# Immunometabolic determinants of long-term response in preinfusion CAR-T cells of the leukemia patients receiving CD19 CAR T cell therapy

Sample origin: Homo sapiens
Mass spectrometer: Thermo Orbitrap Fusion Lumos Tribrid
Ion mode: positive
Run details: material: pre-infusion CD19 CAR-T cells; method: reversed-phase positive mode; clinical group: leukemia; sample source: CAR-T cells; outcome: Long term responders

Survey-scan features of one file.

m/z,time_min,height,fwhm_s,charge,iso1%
304.895,0.86,5.3e5,2,-,-
206.955,0.86,5.1e5,2,-,-
1020.806,0.87,1.5e6,4,-,-
140.068,0.87,1.4e6,5,-,-
963.815,0.87,1.4e6,3,-,-
1031.802,0.87,1.3e6,3,-,-
657.873,0.87,1.2e6,3,2,58
492.884,0.87,1.2e6,3,-,-
764.833,0.87,1.2e6,3,-,-
832.820,0.87,1.2e6,3,-,-
623.879,0.87,1.1e6,3,-,-
628.859,0.87,1.1e6,3,-,-
733.848,0.87,1.1e6,3,-,-
665.861,0.87,1.0e6,3,-,-
767.842,0.87,1.0e6,3,-,-
699.855,0.87,1.0e6,3,-,-
801.836,0.87,1.0e6,3,-,-
1099.789,0.87,9.9e5,3,-,-
900.808,0.87,9.7e5,4,-,-
835.829,0.87,9.2e5,3,1,56
937.810,0.87,7.8e5,3,-,-
903.815,0.87,7.7e5,2,1,64
862.336,0.87,7.4e5,2,-,-
995.806,0.87,7.3e5,3,-,-
726.362,0.87,7.2e5,2,2,142
1039.791,0.87,6.7e5,3,-,-
971.803,0.87,6.6e5,3,-,-
1005.797,0.87,6.5e5,2,-,-
968.795,0.87,6.4e5,3,-,-
794.349,0.87,6.0e5,2,2,115
1073.785,0.87,5.9e5,2,-,-
1036.783,0.87,5.1e5,3,-,-
196.961,0.87,4.7e5,2,-,-
869.822,0.88,1.1e6,3,-,-
1063.794,0.88,9.0e5,4,-,-
1167.776,0.88,6.5e5,3,-,-
1175.766,0.88,6.4e5,3,-,-
440.870,0.88,4.6e5,3,-,-
927.820,0.89,1.0e6,3,-,-
791.845,0.89,9.6e5,3,-,-
348.990,0.89,6.4e5,4,-,-
153.027,0.89,5.5e5,3,-,-
567.391,0.90,1.3e6,3,-,-
1201.770,0.90,1.3e6,3,-,-
532.895,0.90,1.3e6,3,-,-
1428.061,0.90,1.1e6,2,-,-
689.864,0.90,1.0e6,3,-,-
1139.110,0.90,9.7e5,3,-,-
655.870,0.90,9.1e5,3,-,-
167.068,0.90,9.0e5,6,-,-
195.099,0.90,6.6e5,3,-,-
1484.714,0.91,1.4e6,2,-,-
1088.792,0.91,1.4e6,3,-,-
1153.271,0.91,1.4e6,2,-,-
1417.232,0.91,1.3e6,3,-,-
540.889,0.91,1.3e6,4,-,-
1025.794,0.91,1.3e6,2,3,99
472.902,0.91,1.2e6,4,-,-
1297.411,0.91,1.2e6,4,-,-
1229.755,0.91,1.1e6,2,-,-
859.832,0.91,1.1e6,3,-,-
1071.121,0.91,1.0e6,3,-,-
1043.469,0.91,9.9e5,3,-,-
893.826,0.91,9.7e5,4,-,-
1207.096,0.91,9.6e5,2,-,-
1224.432,0.91,9.3e5,3,-,-
609.371,0.91,9.1e5,3,-,-
1212.085,0.91,9.1e5,2,-,-
1456.048,0.91,8.1e5,2,-,-
541.121,0.92,9.7e5,7,-,-
467.102,0.93,1.5e6,7,-,-
244.924,0.93,1.3e6,4,-,-
154.048,0.93,9.9e5,8,-,-
306.871,0.94,1.3e6,4,-,-
221.151,0.95,1.3e6,7,-,-
112.896,0.95,1.2e6,2,-,-
260.862,0.97,1.2e6,2,-,-
424.785,0.97,1.1e6,3,-,-
516.723,0.97,9.7e5,2,-,-
578.676,0.97,8.1e5,2,-,-
374.782,0.97,7.1e5,2,-,-
574.682,0.97,6.5e5,2,-,-
520.717,0.97,5.7e5,2,-,-
660.661,0.97,5.0e5,2,-,-
126.022,0.98,7.1e5,3,-,-
322.863,0.98,7.0e5,3,-,-
358.821,0.98,6.2e5,3,-,-
300.863,0.98,5.8e5,3,-,-
580.721,0.98,3.3e5,2,-,-
462.806,0.99,1.2e6,3,-,-
520.765,0.99,6.8e5,2,-,-
582.765,0.99,6.2e5,2,-,-
522.762,0.99,4.1e5,2,-,-
464.803,0.99,4.0e5,2,-,-
326.014,0.99,2.3e5,3,-,-
524.806,1.00,1.0e6,3,-,-
278.881,1.00,8.6e5,5,-,-
764.724,1.00,7.2e5,2,-,-
644.765,1.00,5.8e5,2,-,-
244.896,1.00,4.9e5,3,-,-
420.822,1.00,3.5e5,3,-,-
884.682,1.00,3.5e5,2,-,-
192.024,1.01,1.3e6,3,-,-
742.742,1.01,1.1e6,3,-,-
600.801,1.01,9.7e5,7,-,-
120.966,1.01,8.3e5,7,-,-
398.840,1.01,7.0e5,6,-,-
240.925,1.01,6.6e5,6,-,-
132.065,1.01,6.5e5,50,-,-
480.843,1.01,5.6e5,7,-,-
311.983,1.01,5.3e5,3,-,-
209.073,1.01,5.0e5,3,-,-
214.006,1.01,3.8e5,2,-,-
518.798,1.01,3.6e5,3,-,-
360.884,1.01,3.6e5,6,-,-
169.086,1.01,3.1e5,134,-,-
157.086,1.01,2.8e5,38,-,-
280.092,1.01,2.4e5,3,-,-
602.982,1.01,2.2e5,6,-,-
181.086,1.01,1.8e5,32,-,-
149.096,1.01,1.8e5,11,-,-
120.066,1.01,1.7e5,2,-,-
520.997,1.01,1.6e5,5,-,-
409.960,1.01,1.6e5,2,-,-
179.107,1.01,1.5e5,31,-,-
170.042,1.02,1.4e6,3,-,-
461.041,1.02,1.4e6,5,1,13
581.000,1.02,5.8e5,5,-,-
664.982,1.02,5.1e5,5,-,-
518.999,1.02,3.5e5,4,-,-
784.940,1.02,3.4e5,5,-,-
196.961,1.02,3.3e5,5,-,-
582.997,1.02,3.0e5,4,-,-
152.032,1.02,2.7e5,2,-,-
163.148,1.02,2.5e5,115,-,-
904.899,1.02,2.4e5,6,-,-
578.819,1.02,2.4e5,7,-,-
840.718,1.02,2.4e5,3,-,-
444.986,1.02,2.4e5,3,-,-
818.737,1.02,2.4e5,6,-,-
458.861,1.02,2.3e5,4,-,-
1024.858,1.02,2.0e5,5,-,-
167.143,1.02,2.0e5,132,-,-
419.056,1.03,1.1e6,4,1,12
882.917,1.03,9.2e5,5,-,-
325.027,1.03,8.9e5,4,-,-
165.076,1.03,8.4e5,4,-,-
183.086,1.03,7.9e5,4,-,-
178.284,1.03,7.8e5,2,-,-
147.065,1.03,5.6e5,4,-,-
129.055,1.03,4.3e5,7,-,-
111.044,1.03,3.9e5,33,-,-
127.075,1.03,3.6e5,6,-,-
980.893,1.03,3.5e5,5,-,-
838.953,1.03,2.5e5,3,-,-
1100.853,1.03,2.0e5,5,-,-
202.062,1.03,1.9e5,6,-,-
219.047,1.03,1.6e5,3,-,-
258.110,1.04,1.4e6,4,1,8
133.049,1.04,1.4e6,4,-,-
761.193,1.04,1.2e6,3,1,28
621.018,1.04,1.2e6,4,1,14
115.039,1.04,9.5e5,4,-,-
783.175,1.04,9.0e5,3,1,30
506.172,1.04,8.7e5,3,-,-
125.023,1.04,8.2e5,4,-,-
739.211,1.04,7.6e5,3,1,34
903.134,1.04,6.3e5,3,1,32
183.053,1.04,6.2e5,4,-,-
860.935,1.04,5.9e5,4,-,-
539.015,1.04,5.8e5,4,-,-
417.172,1.04,5.8e5,3,-,-
197.066,1.04,4.6e5,5,-,-
335.095,1.04,4.6e5,5,-,-
1023.092,1.04,3.9e5,3,-,-
517.033,1.04,3.8e5,3,-,-
658.974,1.04,3.6e5,5,-,-
143.034,1.04,3.5e5,30,-,-
155.070,1.04,3.4e5,183,-,-
740.977,1.04,3.3e5,4,-,-
117.066,1.04,3.1e5,4,-,-
221.042,1.04,3.0e5,5,-,-
224.068,1.04,2.6e5,7,-,-
176.139,1.04,2.5e5,4,-,-
778.932,1.04,2.4e5,4,-,-
881.151,1.04,2.2e5,2,-,-
698.778,1.04,2.0e5,5,-,-
341.108,1.04,2.0e5,4,-,-
102.055,1.04,1.9e5,6,-,-
510.007,1.04,1.8e5,2,-,-
137.132,1.05,1.0e6,6,-,-
113.034,1.05,8.5e5,10,-,-
447.068,1.05,8.1e5,4,-,-
1002.875,1.05,4.5e5,5,-,-
404.176,1.05,2.8e5,2,-,-
253.008,1.05,2.6e5,5,-,-
159.076,1.05,2.5e5,132,-,-
117.055,1.05,2.3e5,37,-,-
214.092,1.05,2.2e5,3,-,-
1078.871,1.05,1.7e5,4,-,-
